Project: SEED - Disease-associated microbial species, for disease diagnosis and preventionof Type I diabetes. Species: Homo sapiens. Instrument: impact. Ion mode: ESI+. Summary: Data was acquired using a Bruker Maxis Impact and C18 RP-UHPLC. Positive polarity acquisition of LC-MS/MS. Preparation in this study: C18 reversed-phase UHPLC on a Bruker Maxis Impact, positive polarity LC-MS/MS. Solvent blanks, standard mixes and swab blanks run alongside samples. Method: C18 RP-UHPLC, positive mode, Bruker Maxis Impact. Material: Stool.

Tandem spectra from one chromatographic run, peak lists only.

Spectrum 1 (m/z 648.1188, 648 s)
648.119		37
645.559		5
645.498		5
629.774		15
629.441		47
629.107		92
628.772		100
338.113		12
337.112		91
226.955		5

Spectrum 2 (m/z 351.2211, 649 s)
351.219		100
349.199		19
333.208		8
158.968		4
90.977		8

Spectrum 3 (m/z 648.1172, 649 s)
648.118		100
645.579		4
645.528		6
645.490		4
629.773		12
629.441		34
629.107		54
628.770		57
338.115		11
337.111		82

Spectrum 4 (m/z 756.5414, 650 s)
756.542		100
754.644		6
754.552		5
753.627		10
753.547		8
445.242		4
352.904		3
226.955		10
216.925		3
158.967		3

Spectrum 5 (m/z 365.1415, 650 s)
365.141		100
243.102		7
226.956		7
161.021		2
158.967		31
105.034		3
90.978		40

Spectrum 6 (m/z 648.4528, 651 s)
648.452		100
645.559		2
645.522		2
630.112		2
629.784		4
629.441		12
629.104		24
628.771		24
338.114		6
337.109		44

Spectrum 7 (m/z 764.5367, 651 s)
764.539		100
762.601		4
762.511		4
762.199		2
761.612		4
761.537		3
354.902		2
226.958		14
218.923		3
216.927		4

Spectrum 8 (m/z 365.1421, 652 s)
365.142		100
243.103		7
226.958		14
158.967		32
90.978		46

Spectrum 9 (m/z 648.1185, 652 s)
648.118		100
645.575		2
644.579		2
629.772		1
629.438		3
629.105		6
628.772		8
338.113		3
337.111		21
226.955		1

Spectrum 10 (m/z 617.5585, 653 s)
617.560		100
615.589		10
615.537		7
615.464		6
540.012		14
477.996		9
333.280		14
333.210		14
305.178		8
216.925		9

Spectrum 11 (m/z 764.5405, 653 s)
764.538		100
762.613		3
761.573		3
761.522		2
627.518		2
227.960		2
226.956		18
218.930		2
216.930		2
158.966		4

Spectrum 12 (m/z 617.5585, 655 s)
617.556		100
615.586		6
615.544		5
615.516		4
615.433		3
540.013		7
333.279		8
333.209		8
305.178		3
226.954		4
